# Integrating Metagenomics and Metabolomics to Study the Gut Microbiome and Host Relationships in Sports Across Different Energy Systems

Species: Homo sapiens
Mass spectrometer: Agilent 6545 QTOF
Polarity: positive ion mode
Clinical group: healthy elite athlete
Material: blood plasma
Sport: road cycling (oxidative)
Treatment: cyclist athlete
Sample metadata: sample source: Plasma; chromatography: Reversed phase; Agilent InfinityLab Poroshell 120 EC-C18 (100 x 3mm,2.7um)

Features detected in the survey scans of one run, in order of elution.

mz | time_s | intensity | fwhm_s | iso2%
79.005 | 15 | 1.3e3 | 20 | -
222.113 | 18 | 1.9e3 | 12 | -
102.947 | 26 | 1.6e3 | 10 | -
99.958 | 30 | 1.7e3 | 11 | -
60.996 | 32 | 2.7e3 | 3 | -
959.964 | 33 | 7.6e3 | 4 | -
556.859 | 33 | 4.3e3 | 4 | -
189.160 | 34 | 7.5e3 | 4 | -
852.727 | 34 | 1.7e3 | 4 | -
207.014 | 36 | 7.1e3 | 4 | -
82.945 | 36 | 2.5e3 | 9 | -
269.047 | 37 | 3.6e3 | 3 | -
355.036 | 38 | 7.2e3 | 3 | -
369.009 | 38 | 7.0e3 | 4 | -
85.029 | 38 | 3.6e3 | 4 | -
389.973 | 38 | 2.9e3 | 3 | -
225.085 | 38 | 1.9e3 | 4 | -
98.097 | 39 | 6.5e3 | 4 | -
101.060 | 39 | 4.9e3 | 3 | -
485.359 | 39 | 4.6e3 | 3 | -
258.111 | 39 | 3.8e3 | 4 | -
138.055 | 39 | 3.5e3 | 5 | -
241.155 | 39 | 3.1e3 | 4 | -
324.002 | 39 | 3.0e3 | 7 | -
367.992 | 39 | 2.4e3 | 4 | -
107.049 | 39 | 2.1e3 | 3 | -
996.137 | 39 | 2.0e3 | 3 | -
264.988 | 39 | 1.8e3 | 6 | -
355.012 | 39 | 1.8e3 | 8 | -
125.071 | 39 | 1.7e3 | 6 | -
169.060 | 39 | 1.6e3 | 5 | -
104.071 | 40 | 7.7e3 | 10 | -
974.154 | 40 | 7.6e3 | 5 | -
123.044 | 40 | 5.3e3 | 5 | -
990.127 | 40 | 4.4e3 | 5 | 22
119.049 | 40 | 3.9e3 | 4 | -
698.036 | 40 | 3.5e3 | 4 | -
130.050 | 40 | 3.4e3 | 13 | -
142.050 | 40 | 2.7e3 | 12 | -
923.221 | 40 | 2.6e3 | 4 | -
287.055 | 40 | 2.6e3 | 7 | -
146.045 | 40 | 2.4e3 | 9 | -
133.101 | 40 | 2.3e3 | 10 | -
937.208 | 40 | 2.2e3 | 3 | -
184.074 | 40 | 1.9e3 | 8 | -
950.176 | 40 | 1.9e3 | 5 | -
383.966 | 40 | 1.7e3 | 6 | -
115.079 | 40 | 1.6e3 | 9 | -
968.144 | 41 | 8.6e3 | 6 | 24
901.237 | 41 | 8.1e3 | 7 | 12
676.053 | 41 | 7.6e3 | 6 | 19
88.040 | 41 | 7.1e3 | 9 | -
294.134 | 41 | 6.9e3 | 9 | -
116.071 | 41 | 6.9e3 | 12 | -
188.079 | 41 | 6.4e3 | 9 | -
134.045 | 41 | 6.4e3 | 9 | -
915.227 | 41 | 5.5e3 | 5 | 17
133.081 | 41 | 4.5e3 | 12 | -
609.149 | 41 | 4.3e3 | 8 | -
607.159 | 41 | 3.8e3 | 5 | -
133.091 | 41 | 3.8e3 | 11 | -
100.039 | 41 | 2.9e3 | 5 | -
129.066 | 41 | 2.7e3 | 9 | -
203.103 | 41 | 2.3e3 | 8 | -
162.090 | 41 | 1.9e3 | 9 | -
295.133 | 41 | 1.8e3 | 6 | -
271.050 | 41 | 1.3e3 | 15 | -
928.194 | 42 | 3.3e3 | 8 | -
636.105 | 42 | 2.3e3 | 9 | -
641.109 | 42 | 2.2e3 | 9 | -
231.056 | 42 | 1.9e3 | 7 | -
1005.082 | 42 | 1.8e3 | 6 | -
187.072 | 43 | 7.3e3 | 16 | -
86.078 | 43 | 4.7e3 | 9 | -
983.102 | 43 | 3.7e3 | 9 | -
70.065 | 43 | 1.9e3 | 6 | -
349.017 | 44 | 3.3e3 | 18 | -
116.060 | 44 | 2.0e3 | 9 | -
235.092 | 45 | 7.2e3 | 14 | -
872.185 | 45 | 1.9e3 | 9 | -
342.015 | 45 | 1.6e3 | 19 | -
98.984 | 46 | 6.5e3 | 17 | -
143.082 | 46 | 2.5e3 | 12 | -
161.088 | 47 | 5.3e3 | 11 | -
243.006 | 47 | 4.0e3 | 36 | -
189.087 | 47 | 3.5e3 | 21 | -
157.006 | 47 | 2.0e3 | 15 | -
171.022 | 47 | 1.8e3 | 17 | -
258.029 | 47 | 1.7e3 | 8 | -
142.991 | 47 | 1.3e3 | 10 | -
300.024 | 47 | 1.2e3 | 18 | -
224.129 | 48 | 7.3e3 | 4 | -
133.007 | 48 | 7.2e3 | 4 | -
96.019 | 48 | 5.6e3 | 4 | -
133.031 | 48 | 5.5e3 | 5 | -
145.049 | 48 | 3.4e3 | 4 | -
284.080 | 48 | 2.9e3 | 3 | -
111.008 | 48 | 2.5e3 | 5 | -
174.008 | 48 | 2.3e3 | 12 | -
691.012 | 48 | 2.3e3 | 33 | -
367.991 | 48 | 2.1e3 | 4 | -
96.081 | 48 | 1.9e3 | 4 | -
262.128 | 48 | 1.8e3 | 7 | -
229.998 | 48 | 1.8e3 | 19 | -
115.979 | 48 | 1.7e3 | 15 | -
56.965 | 48 | 1.5e3 | 3 | -
241.155 | 49 | 6.0e3 | 11 | -
100.076 | 49 | 2.1e3 | 7 | -
174.075 | 49 | 1.7e3 | 3 | -
114.971 | 49 | 1.4e3 | 11 | -
182.081 | 50 | 8.5e3 | 4 | -
109.064 | 50 | 8.4e3 | 4 | -
103.054 | 50 | 7.5e3 | 3 | -
107.049 | 50 | 6.5e3 | 5 | -
527.084 | 50 | 5.5e3 | 4 | -
137.059 | 50 | 5.1e3 | 4 | -
108.081 | 50 | 3.0e3 | 3 | -
117.057 | 50 | 2.8e3 | 4 | -
97.076 | 50 | 2.3e3 | 18 | -
161.100 | 50 | 2.0e3 | 17 | -
121.074 | 50 | 1.8e3 | 8 | -
108.054 | 50 | 1.6e3 | 4 | -
75.974 | 50 | 1.5e3 | 9 | -
91.054 | 51 | 2.6e3 | 4 | -
140.952 | 51 | 1.6e3 | 3 | -
158.962 | 51 | 1.4e3 | 12 | -
114.075 | 52 | 6.8e3 | 12 | -
123.091 | 52 | 1.7e3 | 6 | -
693.022 | 53 | 1.4e3 | 31 | -
136.048 | 53 | 1.2e3 | 7 | -
154.050 | 54 | 6.0e3 | 4 | -
112.099 | 54 | 5.1e3 | 20 | -
108.044 | 54 | 3.4e3 | 6 | -
122.053 | 54 | 1.4e3 | 15 | -
276.144 | 55 | 2.7e3 | 5 | -
257.113 | 55 | 1.9e3 | 6 | -
289.061 | 55 | 1.4e3 | 23 | -
90.903 | 55 | 1.2e3 | 28 | -
110.060 | 56 | 2.1e3 | 7 | -
86.096 | 56 | 1.9e3 | 8 | -
122.024 | 56 | 1.4e3 | 6 | -
660.072 | 56 | 1.3e3 | 11 | -
477.104 | 57 | 6.3e3 | 5 | -
344.014 | 57 | 2.1e3 | 5 | -
317.116 | 57 | 1.6e3 | 5 | -
346.044 | 57 | 1.4e3 | 8 | -
448.150 | 57 | 1.4e3 | 6 | -
139.050 | 57 | 1.4e3 | 5 | -
113.107 | 57 | 1.2e3 | 25 | -
692.018 | 60 | 3.8e3 | 22 | -
170.914 | 60 | 1.9e3 | 17 | -
159.066 | 60 | 1.8e3 | 6 | -
144.102 | 60 | 1.6e3 | 10 | -
108.914 | 60 | 1.3e3 | 7 | -
345.021 | 60 | 1.2e3 | 5 | -
85.028 | 61 | 1.5e3 | 7 | -
262.165 | 62 | 4.8e3 | 6 | -
99.092 | 62 | 1.9e3 | 37 | -
93.984 | 62 | 1.8e3 | 12 | -
130.066 | 62 | 1.3e3 | 6 | -
132.044 | 62 | 1.3e3 | 8 | -
127.050 | 62 | 1.3e3 | 9 | -
166.072 | 65 | 2.2e3 | 6 | -
293.131 | 66 | 8.5e3 | 21 | -
100.956 | 66 | 1.8e3 | 9 | -
151.061 | 69 | 4.6e3 | 7 | -
294.152 | 69 | 1.2e3 | 11 | -
113.964 | 70 | 3.1e3 | 13 | -
137.046 | 72 | 1.5e3 | 3 | -
222.113 | 76 | 1.4e3 | 5 | -
161.078 | 76 | 1.3e3 | 21 | -
120.044 | 78 | 4.4e3 | 10 | -
150.056 | 78 | 1.2e3 | 6 | -
100.095 | 79 | 5.1e3 | 6 | -
192.066 | 79 | 2.0e3 | 6 | -
174.055 | 79 | 2.0e3 | 6 | -
146.060 | 80 | 7.3e3 | 6 | -
136.076 | 81 | 5.9e3 | 6 | -
209.092 | 81 | 2.3e3 | 8 | -
117.057 | 81 | 2.2e3 | 9 | -
104.070 | 81 | 2.0e3 | 8 | -
104.049 | 81 | 1.9e3 | 7 | -
131.049 | 82 | 6.9e3 | 5 | -
102.046 | 82 | 6.8e3 | 5 | -
112.051 | 82 | 3.8e3 | 7 | -
511.087 | 82 | 2.5e3 | 5 | -
149.059 | 82 | 1.8e3 | 7 | -
154.061 | 82 | 1.4e3 | 6 | -
105.045 | 83 | 8.3e3 | 6 | -
105.070 | 83 | 5.5e3 | 5 | -
121.105 | 83 | 4.8e3 | 6 | -
121.114 | 83 | 2.9e3 | 5 | -
79.054 | 83 | 2.5e3 | 7 | -
104.077 | 83 | 1.9e3 | 6 | -
101.039 | 83 | 1.2e3 | 5 | -
132.098 | 85 | 2.5e3 | 26 | -
293.145 | 85 | 2.5e3 | 25 | -
118.943 | 88 | 2.0e3 | 6 | -
114.066 | 88 | 1.9e3 | 21 | -
93.984 | 89 | 2.4e3 | 24 | -
102.948 | 89 | 1.6e3 | 4 | -
119.049 | 89 | 1.3e3 | 10 | -
315.113 | 93 | 2.6e3 | 25 | -
88.952 | 94 | 1.4e3 | 11 | -
88.932 | 95 | 7.4e3 | 65 | -
132.077 | 97 | 3.8e3 | 19 | -
97.953 | 98 | 1.4e3 | 25 | -
181.072 | 101 | 6.3e3 | 6 | -
121.072 | 101 | 1.3e3 | 20 | -
138.066 | 103 | 2.1e3 | 7 | -
384.115 | 106 | 2.2e3 | 6 | -
165.055 | 106 | 1.6e3 | 14 | -
225.132 | 106 | 1.3e3 | 8 | -
87.924 | 107 | 1.4e3 | 26 | -
180.088 | 108 | 4.3e3 | 8 | -
67.998 | 108 | 1.7e3 | 24 | -
173.081 | 111 | 2.1e3 | 10 | -
90.903 | 112 | 1.2e3 | 36 | -
85.029 | 113 | 1.2e3 | 7 | -
121.072 | 114 | 1.4e3 | 17 | -
100.957 | 114 | 1.3e3 | 7 | -
58.998 | 115 | 1.2e3 | 7 | -
128.951 | 117 | 1.6e3 | 6 | -
106.943 | 118 | 3.0e3 | 34 | -
72.954 | 118 | 2.3e3 | 469 | -
381.297 | 118 | 1.4e3 | 6 | -
89.940 | 119 | 3.1e3 | 34 | -
87.924 | 119 | 1.7e3 | 17 | -
70.066 | 119 | 1.3e3 | 6 | -
98.060 | 120 | 4.0e3 | 7 | -
125.107 | 120 | 1.7e3 | 6 | -
160.073 | 129 | 3.0e3 | 6 | -
195.113 | 130 | 6.1e3 | 5 | -
98.961 | 130 | 2.1e3 | 58 | -
161.039 | 130 | 1.5e3 | 4 | -
171.022 | 130 | 1.2e3 | 7 | -
86.938 | 134 | 1.2e3 | 6 | -
105.935 | 135 | 5.6e3 | 63 | -
79.006 | 135 | 1.3e3 | 60 | -
156.975 | 136 | 1.3e3 | 15 | -
60.987 | 137 | 7.4e3 | 153 | -
130.966 | 137 | 1.6e3 | 10 | -
93.071 | 139 | 1.3e3 | 7 | -
222.112 | 140 | 2.0e3 | 10 | -
156.080 | 141 | 1.9e3 | 5 | -
181.072 | 142 | 3.4e3 | 6 | -
124.051 | 142 | 2.9e3 | 4 | -
184.076 | 142 | 2.4e3 | 5 | -
72.946 | 142 | 2.4e3 | 130 | -
959.965 | 142 | 1.5e3 | 23 | -
303.026 | 143 | 1.4e3 | 9 | -
75.973 | 143 | 1.4e3 | 6 | -
381.299 | 147 | 1.3e3 | 13 | -
116.050 | 148 | 7.5e3 | 4 | -
127.055 | 148 | 7.4e3 | 5 | -
103.054 | 148 | 6.2e3 | 5 | -
463.106 | 148 | 5.8e3 | 5 | -
105.070 | 148 | 4.1e3 | 5 | -
157.076 | 148 | 3.7e3 | 5 | -
147.075 | 148 | 3.6e3 | 7 | -
77.039 | 148 | 3.4e3 | 6 | -
550.099 | 148 | 3.4e3 | 5 | -
147.087 | 148 | 3.2e3 | 5 | -
145.096 | 148 | 3.1e3 | 6 | -
128.050 | 148 | 3.0e3 | 4 | -
409.188 | 148 | 2.9e3 | 5 | -
637.236 | 148 | 2.9e3 | 5 | -
140.050 | 148 | 2.5e3 | 5 | -
145.107 | 148 | 2.4e3 | 5 | -
667.193 | 148 | 1.7e3 | 4 | -
147.097 | 148 | 1.6e3 | 5 | -
119.099 | 148 | 1.5e3 | 5 | -
91.054 | 148 | 1.3e3 | 9 | -
175.087 | 148 | 1.2e3 | 3 | -
131.049 | 148 | 1.2e3 | 4 | -
189.101 | 149 | 6.6e3 | 5 | -
141.057 | 149 | 4.4e3 | 5 | -
347.016 | 149 | 2.9e3 | 12 | -
158.083 | 149 | 2.3e3 | 7 | -
754.190 | 149 | 2.2e3 | 5 | -
173.071 | 149 | 1.5e3 | 5 | -
155.061 | 149 | 1.4e3 | 4 | -
433.144 | 149 | 1.4e3 | 4 | -
206.115 | 149 | 1.2e3 | 5 | -
227.079 | 150 | 2.0e3 | 5 | -
104.049 | 150 | 1.4e3 | 4 | -
243.054 | 150 | 1.4e3 | 7 | -
133.066 | 152 | 1.2e3 | 9 | -
73.945 | 154 | 6.3e3 | 214 | -
79.006 | 155 | 1.8e3 | 99 | -
71.929 | 157 | 5.0e3 | 111 | -
73.938 | 160 | 1.9e3 | 6 | -
959.965 | 161 | 2.1e3 | 13 | -
261.146 | 161 | 1.4e3 | 3 | -
132.045 | 162 | 2.3e3 | 4 | -
225.132 | 163 | 1.3e3 | 5 | -
102.947 | 163 | 1.3e3 | 9 | -
294.102 | 165 | 1.4e3 | 7 | -
302.197 | 165 | 1.3e3 | 20 | -
85.945 | 166 | 2.3e3 | 6 | -
485.358 | 166 | 1.8e3 | 19 | -
67.999 | 167 | 1.9e3 | 4 | -
162.055 | 167 | 1.5e3 | 7 | -
303.023 | 167 | 1.2e3 | 26 | -
102.091 | 170 | 2.6e3 | 17 | -
132.101 | 170 | 1.3e3 | 24 | -
222.113 | 171 | 2.3e3 | 9 | -
244.155 | 171 | 2.0e3 | 4 | -
97.953 | 171 | 1.3e3 | 11 | -
116.972 | 172 | 1.2e3 | 12 | -
71.940 | 172 | 2.7e3 | 30 | -
133.052 | 173 | 2.2e3 | 5 | -
134.060 | 174 | 2.4e3 | 5 | -
117.934 | 174 | 1.7e3 | 4 | -
122.054 | 174 | 1.6e3 | 13 | -
77.941 | 174 | 1.4e3 | 10 | -
132.044 | 175 | 1.9e3 | 6 | -
143.073 | 177 | 8.0e3 | 4 | -
170.060 | 177 | 6.5e3 | 4 | -
115.054 | 177 | 5.1e3 | 4 | -
142.065 | 177 | 4.3e3 | 4 | -
117.057 | 177 | 3.4e3 | 6 | -
160.074 | 177 | 3.1e3 | 10 | -
117.070 | 177 | 1.9e3 | 4 | -
189.088 | 178 | 1.2e3 | 6 | -
55.935 | 180 | 3.0e3 | 55 | -
161.064 | 180 | 1.7e3 | 14 | -
197.128 | 181 | 7.7e3 | 4 | -
98.060 | 181 | 1.3e3 | 3 | -
120.081 | 182 | 1.7e3 | 7 | -
169.133 | 182 | 1.2e3 | 4 | -
246.170 | 186 | 6.0e3 | 4 | -
924.015 | 188 | 3.9e3 | 445 | -
102.054 | 189 | 1.4e3 | 8 | -
195.088 | 191 | 1.6e3 | 4 | -
105.044 | 193 | 4.2e3 | 6 | -
102.091 | 193 | 3.9e3 | 15 | -
123.117 | 193 | 1.9e3 | 15 | -
75.974 | 193 | 1.8e3 | 6 | -
187.096 | 193 | 1.7e3 | 6 | -
95.049 | 194 | 2.7e3 | 4 | -
293.190 | 194 | 1.8e3 | 12 | -
174.009 | 194 | 1.4e3 | 8 | -
202.107 | 195 | 3.0e3 | 9 | -
302.197 | 197 | 1.6e3 | 12 | -
316.212 | 198 | 1.8e3 | 4 | -
118.098 | 198 | 1.3e3 | 49 | -
70.942 | 199 | 2.4e3 | 50 | -
119.049 | 199 | 1.4e3 | 11 | -
287.101 | 200 | 6.3e3 | 5 | -
265.118 | 200 | 2.4e3 | 4 | -
136.076 | 200 | 2.0e3 | 4 | -
303.075 | 200 | 1.5e3 | 4 | -
147.077 | 200 | 1.5e3 | 6 | -
327.201 | 202 | 1.5e3 | 6 | -
77.941 | 202 | 1.3e3 | 13 | -
194.118 | 207 | 4.8e3 | 68 | -
174.185 | 209 | 2.3e3 | 25 | -
100.956 | 209 | 1.9e3 | 6 | -
114.128 | 213 | 2.0e3 | 4 | -
340.259 | 213 | 1.6e3 | 23 | -
99.958 | 214 | 1.6e3 | 122 | -
87.924 | 215 | 1.3e3 | 10 | -
206.917 | 216 | 1.3e3 | 8 | -
371.228 | 219 | 1.8e3 | 9 | -
280.155 | 220 | 2.4e3 | 4 | -
97.008 | 220 | 1.9e3 | 17 | -
388.254 | 220 | 1.5e3 | 6 | -
685.390 | 220 | 1.4e3 | 6 | -
121.072 | 221 | 1.4e3 | 114 | -
72.946 | 222 | 2.5e3 | 262 | -
173.107 | 226 | 1.7e3 | 16 | -
67.998 | 226 | 1.4e3 | 7 | -
599.391 | 228 | 4.1e3 | 5 | -
102.091 | 228 | 2.5e3 | 7 | -
300.198 | 228 | 1.2e3 | 5 | -
99.959 | 233 | 1.6e3 | 48 | -
72.961 | 233 | 1.5e3 | 441 | -
156.974 | 233 | 1.3e3 | 7 | -
432.280 | 234 | 3.4e3 | 6 | -
415.253 | 234 | 2.0e3 | 5 | -
161.063 | 235 | 1.2e3 | 22 | -
119.060 | 236 | 3.7e3 | 4 | -
195.092 | 236 | 2.7e3 | 4 | -
77.039 | 236 | 1.6e3 | 9 | -
211.145 | 242 | 2.1e3 | 6 | -
319.165 | 244 | 3.8e3 | 5 | -
476.307 | 248 | 5.4e3 | 4 | -
106.992 | 249 | 2.9e3 | 25 | -
128.951 | 250 | 1.4e3 | 5 | -
585.377 | 251 | 1.2e3 | 14 | -
699.407 | 252 | 4.9e3 | 7 | 15
117.935 | 252 | 1.7e3 | 7 | -
202.107 | 253 | 1.4e3 | 8 | -
453.344 | 254 | 7.8e3 | 6 | -
222.032 | 256 | 2.2e3 | 4 | -
138.964 | 257 | 1.3e3 | 6 | -
101.940 | 258 | 1.2e3 | 15 | -
77.941 | 259 | 1.6e3 | 5 | -
503.306 | 259 | 1.5e3 | 4 | -
